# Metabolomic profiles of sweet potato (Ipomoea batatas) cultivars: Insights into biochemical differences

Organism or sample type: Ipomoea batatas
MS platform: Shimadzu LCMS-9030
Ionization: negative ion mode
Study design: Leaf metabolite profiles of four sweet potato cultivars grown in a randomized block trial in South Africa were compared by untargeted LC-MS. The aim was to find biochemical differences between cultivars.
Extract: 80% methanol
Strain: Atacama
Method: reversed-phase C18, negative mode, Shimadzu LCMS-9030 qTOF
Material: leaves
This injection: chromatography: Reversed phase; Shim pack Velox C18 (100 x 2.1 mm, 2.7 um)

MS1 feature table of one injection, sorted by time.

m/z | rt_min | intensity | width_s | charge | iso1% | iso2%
193.0346 | 0.99 | 1.1e3 | 8 | - | - | -
312.0898 | 1.00 | 1.1e3 | 2 | - | - | -
397.0624 | 1.01 | 2.3e3 | 9 | - | - | -
379.0531 | 1.02 | 1.5e3 | 7 | - | - | -
411.0785 | 1.03 | 2.5e3 | 11 | - | - | -
455.1022 | 1.03 | 1.5e3 | 23 | - | - | -
566.1247 | 1.04 | 2.3e3 | 15 | - | - | -
300.0207 | 1.04 | 1.6e3 | 10 | - | - | -
345.0834 | 1.05 | 2.3e3 | 11 | 1 | 21 | -
311.0775 | 1.05 | 2.0e3 | 11 | - | - | -
137.0241 | 1.05 | 1.4e3 | 6 | - | - | -
395.0294 | 1.06 | 2.1e3 | 11 | - | - | -
423.0584 | 1.06 | 1.2e3 | 8 | - | - | -
335.0549 | 1.06 | 1.2e3 | 8 | - | - | -
430.0925 | 1.07 | 2.2e3 | 13 | - | - | -
259.0436 | 1.08 | 1.8e3 | 21 | - | - | -
274.9995 | 1.09 | 1.9e3 | 16 | - | - | -
164.0718 | 1.10 | 1.6e3 | 5 | - | - | -
371.0619 | 1.11 | 1.7e3 | 19 | - | - | -
343.1068 | 1.12 | 1.1e3 | 2 | - | - | -
473.1308 | 1.14 | 1.6e3 | 11 | - | - | -
325.1143 | 1.14 | 1.9e3 | 11 | - | - | -
254.9913 | 1.14 | 1.5e3 | 13 | - | - | -
342.0913 | 1.14 | 1.2e3 | 10 | - | - | -
463.1099 | 1.15 | 2.5e3 | 11 | - | - | -
131.0345 | 1.18 | 1.7e3 | 7 | - | - | -
389.1123 | 1.18 | 1.1e3 | 5 | - | - | -
515.1425 | 1.20 | 1.1e3 | 2 | - | - | -
311.1349 | 1.20 | 1.1e3 | 11 | - | - | -
112.9853 | 1.25 | 1.2e3 | 13 | - | - | -
504.1452 | 1.25 | 1.4e3 | 12 | - | - | -
391.0639 | 1.26 | 1.3e3 | 5 | - | - | -
417.2000 | 1.26 | 1.2e3 | 11 | - | - | -
302.0600 | 1.26 | 2.4e3 | 17 | - | - | -
431.1191 | 1.26 | 2.4e3 | 19 | - | - | -
535.0876 | 1.27 | 1.0e3 | 10 | - | - | -
420.1453 | 1.29 | 1.1e3 | 11 | - | - | -
327.0728 | 1.30 | 1.2e3 | 8 | - | - | -
353.2235 | 1.31 | 1.3e3 | 3 | - | - | -
567.1335 | 1.32 | 1.1e3 | 16 | - | - | -
391.0443 | 1.34 | 4.0e3 | 19 | - | - | -
539.1178 | 1.35 | 1.2e3 | 13 | - | - | -
434.1031 | 1.37 | 2.0e3 | 12 | - | - | -
495.9952 | 1.38 | 3.4e3 | 17 | - | - | -
353.3293 | 1.39 | 1.0e3 | 4 | 3 | 75 | -
465.0668 | 1.39 | 3.0e3 | 18 | 1 | 29 | -
467.0486 | 1.40 | 1.1e3 | 13 | - | - | -
498.0087 | 1.40 | 1.1e3 | 20 | - | - | -
315.1088 | 1.43 | 1.3e3 | 12 | - | - | -
353.8338 | 1.43 | 1.1e3 | 2 | - | - | -
473.0400 | 1.43 | 3.4e3 | 19 | - | - | -
496.9989 | 1.43 | 1.6e3 | 14 | - | - | -
370.0864 | 1.43 | 3.7e3 | 18 | - | - | -
279.1087 | 1.43 | 1.6e3 | 11 | - | - | -
421.0729 | 1.44 | 3.7e3 | 21 | - | - | -
353.0149 | 1.44 | 1.8e3 | 1 | - | - | -
353.3683 | 1.45 | 1.2e3 | 7 | - | - | -
747.1440 | 1.45 | 1.1e3 | 13 | - | - | -
135.0448 | 1.46 | 1.6e3 | 15 | - | - | -
732.1701 | 1.46 | 1.1e3 | 3 | - | - | -
452.0612 | 1.46 | 2.4e3 | 15 | - | - | -
354.3447 | 1.46 | 1.9e3 | 7 | - | - | -
353.7004 | 1.46 | 1.7e3 | 4 | - | - | -
354.2085 | 1.46 | 1.7e3 | 17 | - | - | -
353.4432 | 1.46 | 1.1e3 | 5 | - | - | -
353.5553 | 1.47 | 2.8e3 | 5 | - | - | -
746.1470 | 1.47 | 2.7e3 | 13 | - | - | -
724.1828 | 1.47 | 2.4e3 | 11 | - | - | -
351.0730 | 1.47 | 1.4e3 | 18 | - | - | -
353.4157 | 1.47 | 1.4e3 | 5 | - | - | -
329.0879 | 1.47 | 1.2e3 | 17 | - | - | -
481.0011 | 1.47 | 1.2e3 | 13 | - | - | -
178.9749 | 1.47 | 1.2e3 | 1 | - | - | -
353.6569 | 1.48 | 1.8e3 | 5 | - | - | -
353.7211 | 1.48 | 1.7e3 | 6 | - | - | -
354.4107 | 1.48 | 1.5e3 | 16 | - | - | -
761.1022 | 1.48 | 3.3e3 | 14 | - | - | -
435.0700 | 1.48 | 1.3e3 | 15 | - | - | -
725.1844 | 1.48 | 1.1e3 | 5 | - | - | -
354.6598 | 1.48 | 1.0e3 | 13 | - | - | -
710.1923 | 1.48 | 1.7e3 | 10 | - | - | -
353.3894 | 1.48 | 1.6e3 | 2 | - | - | -
731.1710 | 1.49 | 3.2e3 | 14 | - | - | -
715.1704 | 1.49 | 1.6e3 | 11 | - | - | -
453.0577 | 1.49 | 1.0e3 | 14 | - | - | -
353.4581 | 1.49 | 2.0e3 | 7 | - | - | -
354.2319 | 1.49 | 1.4e3 | 16 | 3 | 61 | -
356.0983 | 1.50 | 3.0e3 | 15 | - | - | -
353.6786 | 1.50 | 1.2e3 | 2 | - | - | -
354.2552 | 1.50 | 1.2e3 | 13 | - | - | -
353.4293 | 1.50 | 1.2e3 | 7 | - | - | -
354.4330 | 1.50 | 1.1e3 | 12 | - | - | -
760.0965 | 1.50 | 3.7e3 | 14 | - | - | -
354.3661 | 1.50 | 1.4e3 | 15 | 2 | 69 | -
354.0535 | 1.50 | 1.2e3 | 7 | - | - | -
353.3300 | 1.50 | 1.7e3 | 5 | - | - | -
354.5137 | 1.50 | 1.5e3 | 9 | - | - | -
353.9438 | 1.50 | 1.4e3 | 7 | - | - | -
179.0348 | 1.51 | 2.5e3 | 15 | - | - | -
354.4836 | 1.51 | 1.6e3 | 11 | - | - | -
354.3262 | 1.51 | 1.5e3 | 5 | 1 | 31 | -
767.1220 | 1.51 | 1.2e3 | 15 | - | - | -
354.4580 | 1.51 | 1.1e3 | 12 | - | - | -
353.4854 | 1.51 | 2.3e3 | 12 | - | - | -
353.7664 | 1.51 | 1.5e3 | 3 | - | - | -
354.3897 | 1.51 | 1.3e3 | 9 | 2 | 53 | -
545.1155 | 1.51 | 1.2e3 | 15 | - | - | -
354.7470 | 1.51 | 1.2e3 | 14 | - | - | -
353.9235 | 1.51 | 1.1e3 | 11 | - | - | -
354.6894 | 1.51 | 1.1e3 | 11 | 3 | 32 | -
751.1482 | 1.52 | 3.0e3 | 15 | 1 | 37 | -
354.3021 | 1.52 | 1.8e3 | 16 | 3 | 55 | -
353.7877 | 1.52 | 1.3e3 | 8 | - | - | -
762.1056 | 1.52 | 1.2e3 | 13 | - | - | -
353.4432 | 1.52 | 1.0e3 | 4 | - | - | -
354.8127 | 1.52 | 1.0e3 | 10 | - | - | -
353.3892 | 1.52 | 1.6e3 | 2 | - | - | -
354.2772 | 1.53 | 1.4e3 | 15 | - | - | -
353.6566 | 1.53 | 1.9e3 | 3 | - | - | -
203.0824 | 1.53 | 1.0e3 | 12 | - | - | -
353.4157 | 1.54 | 1.5e3 | 3 | - | - | -
705.1685 | 1.54 | 1.2e3 | 11 | - | - | -
354.7199 | 1.54 | 1.1e3 | 13 | - | - | -
454.0156 | 1.54 | 1.8e3 | 16 | - | - | -
772.0964 | 1.55 | 2.0e3 | 17 | - | - | -
452.0057 | 1.55 | 2.2e3 | 18 | - | - | -
433.0433 | 1.55 | 1.1e3 | 12 | - | - | -
353.5962 | 1.56 | 1.4e3 | 2 | - | - | -
437.0415 | 1.56 | 2.5e3 | 20 | - | - | -
411.0468 | 1.58 | 2.0e3 | 21 | - | - | -
387.0004 | 1.58 | 1.5e3 | 11 | - | - | -
691.1527 | 1.59 | 2.6e3 | 5 | - | - | -
443.0578 | 1.59 | 2.1e3 | 22 | - | - | -
353.6745 | 1.59 | 1.2e3 | 3 | - | - | -
353.4816 | 1.59 | 1.1e3 | 1 | - | - | -
692.1573 | 1.60 | 1.0e3 | 5 | - | - | -
465.1251 | 1.62 | 1.1e3 | 4 | - | - | -
567.1123 | 1.63 | 1.4e3 | 1 | - | - | -
353.2231 | 1.63 | 1.3e3 | 4 | - | - | -
353.2180 | 1.66 | 1.5e3 | 1 | - | - | -
533.1476 | 1.66 | 1.3e3 | 4 | - | - | -
447.1150 | 1.66 | 3.0e3 | 11 | - | - | -
315.0725 | 1.66 | 2.1e3 | 9 | - | - | -
299.0775 | 1.68 | 2.1e3 | 8 | - | - | -
337.0567 | 1.68 | 1.1e3 | 6 | - | - | -
533.1522 | 1.68 | 1.3e3 | 3 | - | - | -
366.0837 | 1.68 | 1.1e3 | 7 | - | - | -
352.1041 | 1.69 | 1.1e3 | 8 | - | - | -
383.0625 | 1.69 | 2.0e3 | 7 | - | - | -
377.0853 | 1.70 | 2.1e3 | 6 | - | - | -
533.1536 | 1.72 | 1.3e3 | 2 | - | - | -
366.0119 | 1.73 | 1.4e3 | 1 | - | - | -
497.1072 | 1.74 | 1.5e3 | 15 | - | - | -
285.0615 | 1.75 | 2.2e3 | 13 | - | - | -
366.0050 | 1.75 | 1.3e3 | 4 | - | - | -
219.0510 | 1.75 | 2.9e3 | 13 | - | - | -
789.2109 | 1.77 | 1.7e3 | 18 | - | - | -
138.0273 | 1.78 | 1.5e3 | 7 | - | - | -
653.1791 | 1.80 | 1.2e3 | 11 | - | - | -
238.0720 | 1.85 | 1.1e3 | 8 | - | - | -
525.1237 | 1.90 | 1.2e3 | 12 | - | - | -
453.9847 | 1.90 | 1.0e3 | 3 | - | - | -
173.0452 | 1.91 | 4.0e3 | 13 | - | - | -
515.1415 | 1.92 | 1.9e3 | 11 | - | - | -
645.1452 | 1.92 | 1.6e3 | 8 | - | - | -
447.0527 | 1.92 | 1.2e3 | 9 | - | - | -
396.0550 | 1.95 | 1.7e3 | 11 | - | - | -
313.0833 | 1.95 | 1.6e3 | 10 | - | - | -
369.0364 | 1.96 | 2.0e3 | 11 | - | - | -
365.0179 | 1.97 | 1.0e3 | 4 | - | - | -
344.1003 | 1.99 | 2.0e3 | 10 | - | - | -
504.1446 | 2.00 | 1.4e3 | 22 | - | - | -
343.1024 | 2.00 | 2.7e3 | 15 | - | - | -
533.1313 | 2.01 | 2.1e3 | 21 | - | - | -
359.0774 | 2.04 | 1.8e3 | 13 | - | - | -
305.0700 | 2.04 | 1.1e3 | 8 | - | - | -
334.0702 | 2.05 | 1.5e3 | 6 | - | - | -
409.0755 | 2.05 | 2.3e3 | 15 | - | - | -
405.0597 | 2.06 | 2.1e3 | 14 | - | - | -
112.9852 | 2.06 | 1.3e3 | 29 | - | - | -
335.0800 | 2.07 | 1.1e3 | 11 | - | - | -
339.1298 | 2.08 | 2.8e3 | 13 | 1 | 22 | -
531.1178 | 2.10 | 1.2e3 | 1 | - | - | -
407.0592 | 2.10 | 1.7e3 | 13 | - | - | -
349.0594 | 2.11 | 1.0e3 | 13 | - | - | -
531.1346 | 2.12 | 1.3e3 | 2 | - | - | -
377.0648 | 2.13 | 2.4e3 | 11 | - | - | -
177.0190 | 2.14 | 1.5e3 | 12 | - | - | -
340.0758 | 2.15 | 2.7e3 | 12 | - | - | -
375.0488 | 2.15 | 1.6e3 | 8 | - | - | -
343.0990 | 2.16 | 1.3e3 | 4 | - | - | -
375.0699 | 2.19 | 4.3e3 | 15 | - | - | -
531.1324 | 2.19 | 1.3e3 | 2 | - | - | -
452.0056 | 2.21 | 1.0e3 | 9 | - | - | -
531.1307 | 2.22 | 1.5e3 | 1 | - | - | -
375.0480 | 2.23 | 1.0e3 | 2 | - | - | -
493.0994 | 2.24 | 1.6e3 | 16 | - | - | -
365.0517 | 2.24 | 1.5e3 | 13 | - | - | -
421.0753 | 2.24 | 1.8e3 | 16 | - | - | -
727.1951 | 2.24 | 2.8e3 | 32 | - | - | -
